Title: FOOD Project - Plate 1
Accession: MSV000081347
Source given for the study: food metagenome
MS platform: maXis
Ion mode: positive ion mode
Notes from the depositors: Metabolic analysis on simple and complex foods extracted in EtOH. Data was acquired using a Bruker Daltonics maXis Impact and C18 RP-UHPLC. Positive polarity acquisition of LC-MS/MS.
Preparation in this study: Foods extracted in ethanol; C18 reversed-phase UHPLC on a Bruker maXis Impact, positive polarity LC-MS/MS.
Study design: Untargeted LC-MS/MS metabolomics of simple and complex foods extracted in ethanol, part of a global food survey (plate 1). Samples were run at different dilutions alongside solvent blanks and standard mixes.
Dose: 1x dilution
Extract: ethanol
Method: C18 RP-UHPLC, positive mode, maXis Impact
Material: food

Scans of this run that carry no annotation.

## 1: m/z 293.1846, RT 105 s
peaks = [(70.067,58),(72.083,24),(84.046,64),(84.082,47),(86.098,65),(91.055,8),(102.056,18),(119.050,9),(120.081,40),(129.067,23),(129.103,62),(130.087,59),(136.077,25),(147.113,77),(148.117,6),(169.134,8),(170.118,10),(197.129,43),(215.139,25),(226.156,14),(244.166,100),(245.169,11)]

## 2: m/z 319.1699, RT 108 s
peaks = [(70.067,6),(84.046,8),(86.098,17),(102.056,5),(110.072,7),(112.087,17),(115.087,11),(119.050,8),(136.076,75),(137.080,8),(181.098,8),(185.104,14),(209.093,11),(210.077,5),(226.120,5),(227.103,12),(240.145,18),(251.114,7),(268.141,36),(269.125,100),(270.129,12),(286.151,41)]

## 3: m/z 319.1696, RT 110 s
peaks = [(70.067,10),(84.046,12),(86.098,21),(91.055,6),(102.056,7),(110.072,6),(112.088,21),(115.087,12),(119.050,10),(136.076,85),(137.079,7),(181.098,10),(185.104,17),(209.093,11),(227.103,13),(240.145,17),(251.116,5),(268.141,33),(269.125,100),(270.128,13),(286.152,39),(287.156,6)]

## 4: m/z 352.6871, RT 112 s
peaks = [(70.068,20),(84.046,27),(84.082,15),(102.055,14),(104.054,21),(129.103,31),(130.087,26),(140.072,49),(147.114,56),(157.098,30),(158.083,17),(158.100,16),(167.083,7),(185.093,14),(203.120,17),(205.101,22),(213.088,7),(226.156,15),(233.097,9),(244.166,100),(245.168,15),(343.236,8)]

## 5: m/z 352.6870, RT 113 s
peaks = [(70.067,24),(74.062,7),(84.046,25),(84.082,13),(102.056,13),(104.054,25),(112.077,9),(129.103,23),(130.087,25),(140.072,52),(147.114,53),(157.098,28),(158.083,18),(158.100,16),(167.083,12),(185.093,13),(203.119,12),(205.101,23),(213.088,8),(226.154,12),(244.166,100),(245.170,14)]

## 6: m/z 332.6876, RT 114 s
peaks = [(84.045,8),(84.082,27),(86.098,32),(110.072,4),(120.082,37),(121.084,4),(129.103,100),(130.051,22),(130.105,7),(139.087,5),(147.077,31),(149.060,4),(195.116,4),(222.121,5),(231.152,6),(240.135,23),(241.131,4),(258.159,8),(277.118,4),(294.144,12),(295.148,4),(304.167,6)]

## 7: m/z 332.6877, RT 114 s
peaks = [(84.046,9),(84.083,22),(86.098,35),(102.055,4),(120.081,35),(121.084,4),(129.103,100),(130.051,19),(130.105,5),(131.052,4),(139.085,5),(147.077,30),(172.088,4),(195.113,4),(222.125,7),(231.148,5),(240.134,19),(241.135,4),(258.156,5),(277.119,4),(294.146,10),(304.165,5)]

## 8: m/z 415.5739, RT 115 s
peaks = [(70.066,6),(72.083,9),(84.082,15),(104.053,4),(110.073,3),(129.103,100),(130.088,7),(130.104,9),(136.075,3),(147.114,13),(155.119,4),(157.098,6),(198.125,3),(201.089,3),(216.135,18),(226.157,5),(240.134,4),(244.166,27),(245.169,5),(256.170,3),(297.193,3),(315.204,8)]

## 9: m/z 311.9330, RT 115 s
peaks = [(70.067,17),(72.083,14),(84.047,5),(84.082,31),(104.053,7),(129.103,100),(130.087,18),(147.113,23),(157.099,4),(167.119,5),(195.112,7),(205.101,5),(216.136,8),(226.152,5),(228.170,4),(237.161,4),(240.133,9),(244.166,32),(245.170,5),(249.161,5),(258.145,5),(286.144,4)]

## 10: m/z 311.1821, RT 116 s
peaks = [(70.067,27),(72.083,23),(84.047,6),(84.082,66),(104.054,10),(129.103,100),(130.088,27),(139.088,5),(140.071,5),(147.114,35),(157.098,6),(167.119,9),(195.114,8),(205.099,7),(213.088,6),(226.155,7),(240.133,16),(244.166,48),(245.170,6),(249.161,9),(258.145,7),(286.140,7)]

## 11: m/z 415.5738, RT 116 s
peaks = [(70.067,5),(72.082,7),(84.082,16),(104.055,4),(127.087,5),(129.103,100),(130.088,6),(130.105,7),(142.123,5),(147.113,10),(155.121,3),(157.098,6),(175.093,3),(183.149,3),(198.127,3),(201.088,5),(216.135,15),(226.155,4),(244.166,26),(245.170,4),(297.193,4),(315.203,9)]

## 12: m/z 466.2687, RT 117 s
peaks = [(70.067,5),(72.083,7),(84.082,23),(104.053,11),(129.103,100),(130.088,9),(130.104,8),(147.114,22),(203.104,5),(205.101,8),(213.087,22),(226.156,10),(228.172,5),(231.098,17),(233.096,7),(240.135,8),(244.166,89),(245.169,11),(258.145,6),(344.128,15),(362.140,11),(416.734,11)]

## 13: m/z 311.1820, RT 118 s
peaks = [(70.067,31),(72.083,25),(84.082,79),(104.054,14),(129.103,100),(130.087,34),(139.123,7),(147.113,39),(157.098,9),(167.118,13),(185.092,7),(185.129,8),(195.113,10),(205.098,9),(213.088,8),(226.155,7),(240.134,19),(244.166,51),(245.168,7),(249.160,9),(258.145,7),(286.140,9)]

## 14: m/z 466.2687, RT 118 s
peaks = [(70.067,8),(72.083,9),(84.082,27),(104.054,11),(129.103,100),(130.086,8),(130.105,8),(147.114,26),(157.097,5),(203.104,6),(205.101,9),(213.087,22),(226.155,10),(228.169,5),(231.098,15),(233.096,8),(240.135,6),(244.166,76),(245.169,12),(344.128,14),(362.138,9),(416.734,8)]

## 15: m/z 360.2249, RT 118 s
peaks = [(70.067,9),(84.082,7),(86.098,28),(102.056,3),(110.072,26),(112.087,7),(114.104,3),(115.088,6),(116.071,29),(129.103,20),(130.099,7),(133.098,3),(158.094,27),(158.118,100),(159.122,9),(175.119,58),(176.120,8),(185.104,3),(186.114,7),(226.119,3),(244.130,3),(360.224,51)]

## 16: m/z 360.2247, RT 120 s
peaks = [(70.066,9),(84.082,10),(86.098,34),(102.056,5),(110.072,57),(112.086,5),(116.071,36),(129.104,49),(130.101,7),(156.080,5),(158.093,29),(158.119,100),(159.122,10),(166.061,6),(175.119,41),(176.118,17),(181.061,6),(186.112,6),(226.119,8),(271.176,6),(289.160,5),(360.224,57)]

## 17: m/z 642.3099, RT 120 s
peaks = [(70.067,3),(102.055,5),(133.059,3),(157.097,13),(183.115,3),(185.092,28),(213.088,7),(227.104,8),(230.114,76),(231.118,8),(286.142,8),(296.126,9),(314.135,100),(315.136,14),(326.173,4),(329.180,4),(385.209,21),(386.210,5),(395.191,3),(413.203,37),(414.205,11),(642.310,17)]

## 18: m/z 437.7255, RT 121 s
peaks = [(70.069,5),(84.083,8),(119.082,8),(129.103,49),(130.066,29),(132.081,29),(133.060,10),(142.065,7),(159.092,100),(160.095,11),(170.061,32),(170.098,8),(171.065,5),(181.098,5),(209.092,5),(215.120,6),(226.155,33),(227.160,6),(230.115,6),(234.110,7),(327.204,5),(362.204,9)]

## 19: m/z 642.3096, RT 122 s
peaks = [(70.068,3),(102.056,7),(133.062,3),(157.098,15),(183.115,3),(185.093,29),(213.086,4),(227.103,6),(230.113,70),(231.116,9),(286.139,4),(296.123,11),(314.135,100),(315.138,18),(326.170,6),(329.183,7),(385.208,18),(386.213,4),(395.193,3),(413.205,39),(414.204,5),(642.308,20)]

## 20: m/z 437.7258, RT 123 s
peaks = [(70.068,7),(84.083,7),(119.083,5),(129.103,50),(130.066,32),(132.082,31),(133.061,8),(159.092,100),(160.096,11),(170.061,45),(170.097,7),(171.065,6),(181.099,4),(215.118,8),(226.156,33),(234.109,7),(242.127,4),(253.097,4),(258.146,4),(260.137,4),(327.201,7),(362.203,8)]

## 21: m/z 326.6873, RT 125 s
peaks = [(70.066,19),(83.061,7),(84.046,21),(84.082,45),(86.099,11),(110.073,14),(120.064,7),(129.103,100),(130.088,7),(130.106,5),(136.076,93),(137.080,9),(187.110,6),(202.086,18),(213.125,5),(229.154,6),(231.130,11),(246.124,46),(246.163,5),(247.110,23),(248.160,11),(274.118,10)]

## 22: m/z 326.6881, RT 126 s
peaks = [(70.067,18),(84.046,19),(84.082,54),(86.096,9),(110.072,13),(119.050,10),(129.103,97),(136.076,100),(137.078,12),(147.114,6),(187.109,7),(202.088,16),(213.122,6),(229.154,5),(230.153,4),(231.127,5),(246.123,42),(247.111,13),(248.162,10),(249.161,5),(274.119,11),(323.179,4)]

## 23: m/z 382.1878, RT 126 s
peaks = [(70.067,5),(72.083,16),(84.047,7),(84.083,17),(86.099,6),(104.054,4),(110.072,4),(116.072,100),(129.104,30),(143.120,6),(150.062,4),(169.097,5),(171.150,98),(181.060,9),(187.108,57),(188.110,4),(195.112,4),(199.145,62),(201.124,8),(227.068,4),(261.088,4),(371.176,4)]

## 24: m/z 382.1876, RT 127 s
peaks = [(72.083,25),(84.045,20),(84.082,36),(86.098,18),(102.055,7),(104.053,10),(110.071,8),(112.076,7),(116.071,73),(129.103,100),(130.050,7),(133.032,7),(150.058,13),(167.082,7),(169.098,10),(171.149,67),(181.060,19),(187.108,47),(199.072,10),(199.144,41),(201.124,15),(240.133,9)]

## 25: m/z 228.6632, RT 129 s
peaks = [(69.072,3),(70.067,27),(72.084,4),(82.067,3),(84.082,100),(85.084,6),(86.098,19),(90.949,3),(112.079,2),(116.072,29),(118.942,2),(127.088,6),(129.103,56),(130.106,6),(131.977,3),(138.128,15),(165.141,2),(175.042,2),(183.150,23),(184.154,2),(210.161,7),(211.147,2)]

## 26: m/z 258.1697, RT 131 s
peaks = [(70.067,12),(86.098,38),(87.057,5),(98.024,5),(110.024,18),(112.087,6),(113.109,24),(114.104,5),(115.088,5),(116.072,30),(124.038,5),(130.099,16),(138.092,4),(141.103,31),(155.119,11),(156.113,8),(158.093,27),(166.086,8),(175.119,100),(176.122,5),(185.106,4),(253.165,5)]

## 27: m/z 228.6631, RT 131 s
peaks = [(69.072,2),(70.067,26),(71.072,3),(72.082,5),(82.068,2),(84.082,100),(85.086,5),(86.098,19),(101.107,3),(111.092,4),(112.075,2),(113.964,2),(116.072,31),(117.075,3),(127.089,2),(129.103,73),(130.105,3),(131.975,2),(138.128,21),(183.150,22),(200.176,4),(210.160,3)]

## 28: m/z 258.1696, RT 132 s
peaks = [(70.067,13),(86.098,43),(87.057,6),(98.024,6),(110.025,18),(112.087,6),(113.108,24),(114.106,3),(115.088,4),(116.071,24),(124.040,5),(130.098,15),(138.092,4),(141.103,37),(155.119,9),(156.114,10),(158.093,26),(166.087,8),(171.115,5),(175.120,100),(176.122,8),(253.167,5)]

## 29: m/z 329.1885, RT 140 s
peaks = [(70.067,23),(84.047,18),(84.082,60),(125.072,10),(129.103,57),(130.065,100),(130.105,9),(131.068,9),(132.082,9),(159.092,40),(160.095,7),(170.061,18),(181.097,12),(185.026,10),(208.142,7),(209.130,22),(226.155,33),(231.132,7),(238.125,8),(248.164,20),(256.146,10),(265.165,9)]

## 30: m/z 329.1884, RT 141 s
peaks = [(70.066,21),(84.046,18),(84.083,41),(125.072,6),(129.103,56),(130.066,100),(130.106,5),(131.069,8),(132.082,10),(144.080,6),(149.058,8),(159.091,35),(170.062,8),(181.097,17),(208.143,8),(209.091,7),(209.128,25),(226.155,19),(238.122,6),(248.159,11),(256.140,7),(265.169,6)]

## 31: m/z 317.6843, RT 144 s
peaks = [(70.067,10),(84.046,10),(84.083,16),(91.054,15),(102.948,12),(103.056,12),(119.051,16),(120.082,57),(128.999,11),(129.103,84),(130.050,21),(136.076,100),(147.011,19),(147.077,19),(158.001,15),(159.011,25),(177.021,61),(195.031,17),(210.159,18),(227.103,18),(244.132,28),(256.165,11)]

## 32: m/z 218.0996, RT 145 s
peaks = [(56.968,7),(84.962,16),(110.975,55),(113.038,14),(122.043,14),(124.992,14),(128.986,65),(135.005,15),(143.001,30),(143.039,8),(146.997,78),(153.019,20),(161.013,28),(161.051,18),(165.007,44),(171.033,46),(179.023,41),(179.058,13),(183.019,5),(189.044,63),(207.055,100),(208.057,8)]

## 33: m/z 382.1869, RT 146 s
peaks = [(84.046,19),(84.082,32),(86.097,17),(102.055,8),(104.054,15),(129.103,100),(130.051,22),(141.104,12),(148.061,22),(156.102,25),(167.082,14),(183.113,8),(195.113,8),(201.124,85),(202.126,12),(205.097,17),(222.124,13),(239.149,10),(240.134,9),(252.169,6),(257.162,9),(285.156,6)]

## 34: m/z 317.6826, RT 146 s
peaks = [(70.068,25),(84.046,12),(84.081,27),(86.099,11),(91.056,21),(102.949,13),(119.050,21),(120.082,14),(129.103,100),(130.050,17),(130.105,11),(136.076,96),(137.079,10),(147.011,23),(147.077,25),(158.004,10),(159.011,12),(177.022,42),(210.159,13),(227.103,31),(244.129,25),(256.166,11)]

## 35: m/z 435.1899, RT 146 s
peaks = [(143.039,31),(153.026,9),(161.049,62),(171.035,25),(179.060,70),(189.043,42),(207.055,100),(208.061,10),(225.066,67),(229.112,13),(235.052,9),(247.122,52),(257.106,12),(275.117,23),(293.127,89),(294.132,14),(303.109,8),(319.094,31),(321.121,23),(336.188,15),(339.134,32),(433.246,28)]

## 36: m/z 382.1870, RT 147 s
peaks = [(84.046,16),(84.082,36),(86.098,24),(88.041,9),(102.056,11),(104.055,19),(129.103,100),(130.051,19),(130.106,7),(141.102,17),(148.061,22),(156.104,31),(167.082,15),(183.114,8),(195.114,11),(201.124,92),(202.127,9),(205.098,23),(222.124,9),(239.150,8),(240.135,13),(257.160,7)]

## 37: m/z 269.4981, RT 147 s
peaks = [(72.083,7),(84.045,2),(84.082,30),(85.086,2),(93.071,2),(103.055,18),(104.058,2),(113.964,4),(120.082,100),(121.085,9),(129.103,63),(130.086,2),(130.105,4),(131.976,2),(139.087,4),(141.104,2),(169.098,2),(186.124,5),(229.153,2),(240.133,5),(246.181,2),(258.144,2)]

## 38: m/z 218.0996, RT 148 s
peaks = [(69.071,6),(84.961,12),(102.093,7),(110.976,56),(122.043,13),(123.117,7),(124.992,15),(128.986,62),(135.005,16),(143.002,23),(146.997,64),(153.021,28),(161.013,31),(161.049,23),(165.007,48),(171.034,45),(179.024,40),(179.058,12),(183.019,6),(189.044,56),(190.048,8),(207.054,100)]

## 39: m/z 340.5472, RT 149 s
peaks = [(84.082,55),(86.098,31),(120.081,39),(129.103,100),(130.105,7),(139.087,9),(156.114,5),(166.087,8),(184.108,11),(195.113,3),(197.166,5),(205.134,9),(209.092,20),(222.160,8),(224.175,6),(226.119,7),(240.135,15),(243.142,3),(250.156,4),(267.181,8),(277.156,4),(294.182,6)]

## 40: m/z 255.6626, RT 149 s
peaks = [(84.046,7),(84.082,100),(85.085,5),(86.098,24),(88.041,7),(103.055,9),(111.092,7),(112.077,4),(120.082,60),(121.085,6),(129.103,74),(130.106,9),(139.088,19),(156.114,6),(167.084,4),(184.108,4),(205.134,12),(209.092,10),(222.160,7),(224.176,4),(240.135,8),(250.155,8)]

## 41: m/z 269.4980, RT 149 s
peaks = [(72.083,9),(84.044,2),(84.083,30),(85.087,2),(90.949,2),(101.109,2),(103.056,22),(104.059,2),(112.075,2),(113.965,10),(120.081,100),(121.085,9),(129.103,53),(130.085,2),(130.106,4),(131.975,4),(139.086,2),(147.112,2),(186.123,3),(229.154,3),(240.135,7),(246.181,2)]

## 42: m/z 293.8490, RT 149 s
peaks = [(84.046,17),(84.082,67),(86.098,25),(91.055,33),(107.051,8),(119.050,33),(123.045,6),(128.070,5),(129.102,77),(130.107,7),(136.076,100),(137.079,9),(150.092,8),(153.103,8),(165.056,8),(168.104,6),(171.114,6),(213.124,9),(214.193,5),(234.112,6),(242.189,6),(257.197,6)]

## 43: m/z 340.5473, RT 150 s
peaks = [(84.082,69),(85.085,4),(86.098,37),(87.057,4),(120.082,42),(121.085,4),(129.103,100),(130.106,8),(139.087,9),(156.114,5),(166.087,10),(184.108,13),(197.166,6),(205.134,8),(209.092,20),(222.160,8),(224.176,6),(226.119,7),(240.134,14),(250.156,5),(267.181,6),(294.182,7)]

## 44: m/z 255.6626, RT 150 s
peaks = [(84.046,6),(84.082,100),(85.085,6),(86.098,26),(88.041,5),(103.055,12),(111.092,8),(112.076,5),(120.082,55),(121.085,4),(129.103,82),(130.104,5),(139.087,18),(156.113,9),(166.088,4),(184.109,4),(205.133,13),(209.092,7),(222.160,6),(224.175,5),(240.135,5),(250.155,9)]

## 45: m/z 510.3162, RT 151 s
peaks = [(84.083,30),(86.098,37),(120.082,30),(129.103,100),(130.106,9),(166.086,15),(183.113,10),(184.110,10),(209.092,18),(222.160,6),(226.117,20),(240.134,26),(243.145,15),(257.198,8),(277.157,7),(294.179,12),(371.234,13),(427.778,7),(453.773,11),(484.324,7),(499.329,7),(510.316,19)]

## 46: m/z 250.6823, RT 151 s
peaks = [(69.072,7),(70.068,13),(72.082,22),(84.083,4),(86.098,100),(87.101,6),(91.056,5),(110.071,4),(112.085,7),(115.087,8),(116.071,27),(120.083,3),(130.098,16),(133.097,5),(143.083,3),(156.113,14),(158.094,23),(175.119,66),(176.121,5),(185.103,3),(185.165,17),(195.146,2)]

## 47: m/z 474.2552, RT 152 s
peaks = [(72.083,34),(102.056,17),(132.102,34),(169.098,44),(185.056,16),(186.124,30),(197.092,41),(197.128,37),(199.071,22),(214.118,93),(216.098,61),(226.082,26),(243.134,100),(244.093,69),(261.145,17),(277.119,14),(298.140,21),(326.134,20),(341.133,14),(343.161,26),(375.187,16),(411.223,13)]

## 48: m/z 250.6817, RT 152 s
peaks = [(70.067,21),(72.084,12),(84.084,9),(86.098,100),(87.100,9),(91.054,5),(110.073,13),(114.103,5),(115.090,5),(116.072,25),(117.073,5),(129.101,7),(130.097,10),(156.110,8),(157.112,5),(158.093,16),(175.120,55),(185.166,15)]

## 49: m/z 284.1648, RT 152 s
peaks = [(70.067,18),(83.061,9),(84.046,14),(84.083,23),(86.098,26),(110.072,100),(116.071,21),(120.081,4),(129.103,52),(130.087,5),(143.118,7),(156.077,15),(166.061,4),(176.118,29),(178.135,5),(181.062,9),(198.087,6),(209.092,9),(226.082,6),(226.118,10),(235.119,9),(251.150,6)]

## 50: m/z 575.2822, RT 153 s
peaks = [(86.097,21),(120.082,22),(200.140,12),(211.108,13),(215.139,13),(216.098,19),(217.134,41),(226.118,15),(228.134,74),(229.137,9),(244.093,44),(245.128,30),(312.156,9),(331.161,41),(340.150,21),(357.177,100),(358.179,18),(425.239,12),(428.214,68),(429.218,16),(470.258,14),(575.284,25)]

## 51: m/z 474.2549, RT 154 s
peaks = [(72.083,29),(86.098,15),(102.056,20),(132.102,38),(169.097,42),(186.124,34),(197.093,44),(197.129,34),(199.071,24),(214.118,89),(216.098,64),(226.082,22),(243.134,100),(244.093,73),(244.136,16),(261.145,15),(277.118,14),(298.139,24),(326.134,17),(343.160,25),(375.188,15),(411.223,15)]

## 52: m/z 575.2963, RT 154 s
peaks = [(86.098,29),(120.081,12),(183.113,10),(200.140,12),(211.108,13),(215.139,16),(216.098,18),(217.133,22),(228.134,78),(229.136,10),(243.134,9),(244.093,45),(245.128,16),(312.155,10),(331.161,22),(340.150,18),(357.176,100),(358.179,19),(425.239,11),(428.213,34),(429.217,8),(470.259,12)]

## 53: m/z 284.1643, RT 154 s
peaks = [(70.067,13),(83.061,7),(84.046,21),(84.082,30),(86.097,25),(95.062,4),(110.072,100),(111.075,6),(116.071,26),(129.103,56),(130.106,5),(156.077,11),(159.092,7),(166.061,9),(176.118,34),(181.061,9),(198.087,9),(209.093,8),(223.156,5),(226.119,10),(235.119,10),(244.129,5)]

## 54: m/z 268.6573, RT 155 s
peaks = [(69.072,2),(84.046,7),(84.082,61),(85.086,4),(86.097,27),(87.101,2),(101.108,3),(102.056,3),(103.055,2),(111.092,2),(120.081,14),(121.084,1),(129.103,100),(130.106,7),(139.087,3),(147.112,2),(166.086,2),(195.112,2),(222.123,3),(223.107,2),(240.134,7),(258.146,2)]

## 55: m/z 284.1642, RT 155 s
peaks = [(70.067,17),(83.061,7),(84.046,24),(84.082,48),(86.098,27),(110.072,100),(111.074,6),(116.071,25),(129.103,68),(130.065,8),(132.081,10),(156.077,9),(159.092,21),(166.061,8),(170.060,11),(176.119,30),(181.061,10),(198.088,8),(209.092,8),(226.082,5),(226.119,11),(235.119,8)]

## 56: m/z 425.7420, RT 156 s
peaks = [(70.068,8),(84.082,23),(86.098,36),(101.071,7),(110.072,61),(116.071,29),(129.103,100),(130.104,7),(131.118,15),(156.077,14),(176.118,12),(217.118,7),(226.082,8),(226.118,13),(226.155,8),(235.118,25),(240.135,10),(244.129,12),(244.166,9),(251.151,8),(253.129,17),(354.175,8)]

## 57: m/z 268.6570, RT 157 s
peaks = [(69.070,2),(70.067,3),(84.045,7),(84.082,68),(85.085,4),(86.098,24),(101.108,2),(102.055,2),(110.071,5),(112.077,3),(120.081,19),(121.084,2),(129.102,100),(130.105,7),(139.088,3),(147.113,3),(151.057,2),(195.113,3),(206.099,2),(222.124,2),(233.115,2),(240.134,5)]

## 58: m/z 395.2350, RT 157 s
peaks = [(70.067,10),(72.083,12),(84.082,23),(104.054,4),(110.072,37),(129.102,100),(130.088,4),(130.105,8),(147.113,4),(156.077,11),(157.097,7),(183.149,4),(205.099,4),(226.154,19),(227.157,3),(231.123,20),(240.134,4),(266.161,13),(284.171,22),(285.174,3),(325.222,5),(369.728,3)]

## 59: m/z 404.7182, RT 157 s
peaks = [(70.067,19),(84.082,11),(86.098,10),(110.072,26),(123.117,20),(129.102,35),(130.050,7),(145.049,28),(147.077,11),(166.061,15),(202.107,100),(203.110,13),(223.154,7),(227.102,5),(234.124,8),(240.133,9),(244.129,11),(251.149,24),(252.110,7),(339.140,7),(365.190,9),(402.211,10)]

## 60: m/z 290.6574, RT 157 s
peaks = [(70.067,15),(84.046,16),(86.097,18),(91.055,13),(102.055,5),(112.087,33),(115.087,15),(119.050,17),(120.080,7),(136.076,100),(137.079,8),(181.096,9),(185.103,8),(209.092,8),(226.118,5),(227.103,6),(240.145,28),(268.140,39),(269.124,39),(270.127,5),(275.149,5),(286.150,8)]

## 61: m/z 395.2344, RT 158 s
peaks = [(70.067,15),(72.082,11),(84.081,22),(104.053,4),(110.071,37),(120.081,7),(129.102,100),(130.088,4),(130.106,8),(147.113,4),(156.077,11),(157.097,5),(205.100,4),(226.155,20),(231.123,17),(240.133,3),(245.112,10),(246.116,6),(266.161,12),(284.170,21),(285.173,4),(325.222,4)]

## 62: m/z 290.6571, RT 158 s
peaks = [(70.067,20),(84.045,24),(84.082,12),(86.097,26),(91.055,16),(102.054,7),(112.087,30),(115.086,15),(119.050,15),(120.081,22),(129.102,17),(136.076,100),(137.080,8),(181.097,10),(185.102,9),(209.093,12),(240.145,27),(268.139,34),(269.124,33),(270.128,6),(275.150,6),(286.149,9)]

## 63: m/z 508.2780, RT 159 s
peaks = [(86.097,60),(102.055,23),(112.087,14),(132.102,28),(157.108,18),(197.128,22),(216.097,20),(226.082,13),(243.133,42),(244.092,18),(268.176,21),(298.679,29),(307.192,100),(307.692,41),(369.697,16),(414.244,23),(434.218,12),(442.732,14),(443.231,12),(483.265,15),(500.290,24),(508.277,24)]
